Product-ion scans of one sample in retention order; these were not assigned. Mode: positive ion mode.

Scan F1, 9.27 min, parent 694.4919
551.327 / 100 | 495.267 / 87 | 607.390 / 78 | 608.394 / 57 | 663.448 / 54 | 552.331 / 50 |
664.457 / 34 | 439.207 / 33 | 496.266 / 22 | 497.280 / 17

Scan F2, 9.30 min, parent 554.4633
355.071 / 100 | 223.065 / 79 | 285.010 / 56 | 299.062 / 45 | 266.998 / 43 | 225.046 / 41 |
281.051 / 36 | 357.069 / 33 | 356.072 / 29 | 207.033 / 27

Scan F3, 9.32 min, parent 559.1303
559.134 / 100 | 301.062 / 56 | 357.069 / 46 | 223.066 / 36 | 283.048 / 35 | 225.061 / 35 |
358.070 / 32 | 287.005 / 30 | 355.071 / 29 | 267.005 / 25

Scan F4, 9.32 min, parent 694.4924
551.329 / 100 | 607.391 / 78 | 495.262 / 78 | 309.279 / 75 | 664.452 / 58 | 663.447 / 51 |
552.337 / 45 | 496.273 / 32 | 608.397 / 28 | 439.209 / 24

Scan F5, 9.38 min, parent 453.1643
371.166 / 100 | 372.168 / 26 | 373.162 / 20 | 104.990 / 17 | 124.093 / 15 | 219.032 / 14 |
184.886 / 13 | 331.210 / 12 | 256.105 / 12 | 390.223 / 12

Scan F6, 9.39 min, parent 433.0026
186.995 / 100 | 104.992 / 69 | 184.892 / 35 | 269.001 / 32 | 431.347 / 29 | 185.894 / 18 |
211.143 / 14 | 367.220 / 14 | 266.898 / 13 | 340.351 / 12

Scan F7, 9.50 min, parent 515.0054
186.996 / 100 | 268.998 / 52 | 104.993 / 39 | 184.888 / 28 | 266.897 / 15 | 185.904 / 13 |
350.906 / 12 | 267.890 / 12 | 142.849 / 11 | 475.238 / 11

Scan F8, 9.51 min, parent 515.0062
186.997 / 100 | 269.001 / 50 | 104.991 / 34 | 184.893 / 33 | 267.900 / 13 | 373.885 / 12 |
266.928 / 11 | 351.864 / 11 | 513.334 / 10 | 348.775 / 10

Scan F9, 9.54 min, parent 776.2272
355.072 / 100 | 356.074 / 63 | 359.026 / 42 | 371.103 / 35 | 299.067 / 34 | 285.013 / 32 |
445.113 / 32 | 341.016 / 30 | 223.063 / 24 | 267.004 / 24

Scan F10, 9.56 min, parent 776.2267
355.071 / 100 | 281.050 / 61 | 299.067 / 54 | 356.072 / 50 | 371.104 / 41 | 429.086 / 37 |
359.033 / 31 | 372.101 / 31 | 445.125 / 30 | 342.027 / 26

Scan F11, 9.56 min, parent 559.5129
559.517 / 100 | 228.987 / 18 | 187.001 / 18 | 299.203 / 14 | 244.953 / 12 | 147.000 / 12 |
265.092 / 12 | 133.092 / 11 | 557.483 / 11 | 283.269 / 10

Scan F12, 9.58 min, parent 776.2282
355.069 / 100 | 299.066 / 55 | 225.039 / 46 | 281.052 / 42 | 356.077 / 36 | 359.029 / 35 |
445.125 / 30 | 297.087 / 29 | 372.107 / 29 | 373.098 / 28

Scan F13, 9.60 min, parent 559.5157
559.519 / 100 | 344.045 / 20 | 513.862 / 20 | 371.172 / 19 | 48.963 / 19 | 557.443 / 18 |
162.947 / 17 | 232.939 / 16 | 246.947 / 16 | 223.064 / 16

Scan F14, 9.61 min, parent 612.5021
310.313 / 100 | 282.282 / 76 | 299.064 / 67 | 355.071 / 65 | 299.306 / 47 | 281.296 / 44 |
311.316 / 39 | 177.113 / 37 | 285.013 / 35 | 400.988 / 34

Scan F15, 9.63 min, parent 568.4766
282.282 / 100 | 310.314 / 87 | 133.087 / 35 | 327.342 / 33 | 299.310 / 30 | 300.307 / 25 |
311.315 / 24 | 283.287 / 24 | 266.892 / 20 | 184.889 / 16

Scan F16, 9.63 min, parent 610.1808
355.075 / 100 | 310.314 / 69 | 282.280 / 68 | 239.096 / 55 | 356.072 / 50 | 299.308 / 48 |
565.567 / 43 | 285.016 / 40 | 221.084 / 35 | 400.981 / 35

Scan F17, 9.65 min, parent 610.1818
282.281 / 100 | 299.307 / 69 | 327.338 / 58 | 355.073 / 57 | 310.314 / 52 | 565.571 / 41 |
221.085 / 40 | 309.330 / 40 | 356.074 / 36 | 281.051 / 31

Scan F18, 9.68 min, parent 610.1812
310.312 / 100 | 282.283 / 94 | 299.311 / 77 | 355.072 / 59 | 327.337 / 56 | 356.072 / 54 |
221.086 / 53 | 400.987 / 48 | 239.099 / 45 | 299.064 / 35

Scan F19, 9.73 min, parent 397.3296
397.332 / 100 | 369.132 / 15 | 264.720 / 14 | 184.888 / 14 | 186.110 / 12 | 358.207 / 12 |
354.300 / 11 | 372.126 / 10 | 327.335 / 10 | 150.815 / 10

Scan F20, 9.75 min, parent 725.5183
685.437 / 100 | 686.444 / 38 | 177.115 / 32 | 133.087 / 17 | 144.077 / 16 | 155.098 / 16 |
687.444 / 14 | 210.119 / 11 | 221.140 / 9 | 124.078 / 9

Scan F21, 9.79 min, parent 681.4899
551.330 / 100 | 495.266 / 75 | 607.393 / 74 | 663.449 / 52 | 664.457 / 30 | 552.333 / 30 |
608.395 / 29 | 496.270 / 28 | 133.088 / 19 | 439.204 / 17

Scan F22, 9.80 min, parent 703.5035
551.328 / 100 | 663.459 / 82 | 607.391 / 80 | 495.265 / 67 | 133.083 / 31 | 439.210 / 21 |
703.506 / 19 | 268.996 / 16 | 551.406 / 14 | 552.348 / 14

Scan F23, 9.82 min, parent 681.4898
551.331 / 100 | 495.267 / 95 | 607.392 / 81 | 663.454 / 68 | 608.391 / 54 | 552.328 / 54 |
496.270 / 33 | 664.455 / 29 | 439.203 / 24 | 553.350 / 12

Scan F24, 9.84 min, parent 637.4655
133.088 / 100 | 177.113 / 70 | 310.316 / 67 | 155.100 / 63 | 221.138 / 54 | 327.340 / 45 |
328.350 / 45 | 311.312 / 40 | 309.323 / 38 | 124.086 / 36

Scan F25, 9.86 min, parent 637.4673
310.312 / 100 | 177.116 / 98 | 133.091 / 85 | 309.330 / 70 | 327.344 / 53 | 221.139 / 36 |
594.604 / 32 | 311.323 / 31 | 144.077 / 31 | 188.110 / 29

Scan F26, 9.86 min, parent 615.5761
615.578 / 100 | 133.088 / 35 | 177.114 / 25 | 184.891 / 15 | 175.101 / 15 | 169.198 / 14 |
197.220 / 14 | 146.092 / 12 | 178.119 / 12 | 613.562 / 12

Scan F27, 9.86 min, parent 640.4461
327.339 / 100 | 310.310 / 89 | 133.086 / 63 | 177.113 / 48 | 593.594 / 45 | 513.257 / 37 |
514.240 / 31 | 309.329 / 31 | 283.276 / 30 | 144.079 / 30

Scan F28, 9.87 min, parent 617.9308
615.577 / 100 | 177.112 / 62 | 133.087 / 60 | 188.103 / 31 | 221.141 / 30 | 166.089 / 23 |
102.065 / 20 | 144.074 / 20 | 243.157 / 20 | 178.116 / 20

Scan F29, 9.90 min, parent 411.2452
329.245 / 100 | 330.244 / 21 | 331.245 / 12 | 105.004 / 11 | 301.134 / 10 | 279.214 / 10 |
123.105 / 9 | 219.000 / 9 | 334.279 / 9 | 330.282 / 8

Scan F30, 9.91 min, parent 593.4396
310.310 / 100 | 133.085 / 53 | 177.113 / 47 | 327.338 / 44 | 309.327 / 28 | 386.262 / 28 |
155.103 / 26 | 144.077 / 25 | 311.318 / 24 | 221.139 / 23

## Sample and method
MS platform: impact
Sample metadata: material: sea surface water; method: injection 20 uL; extract: carbon solid-phase filter
Dataset: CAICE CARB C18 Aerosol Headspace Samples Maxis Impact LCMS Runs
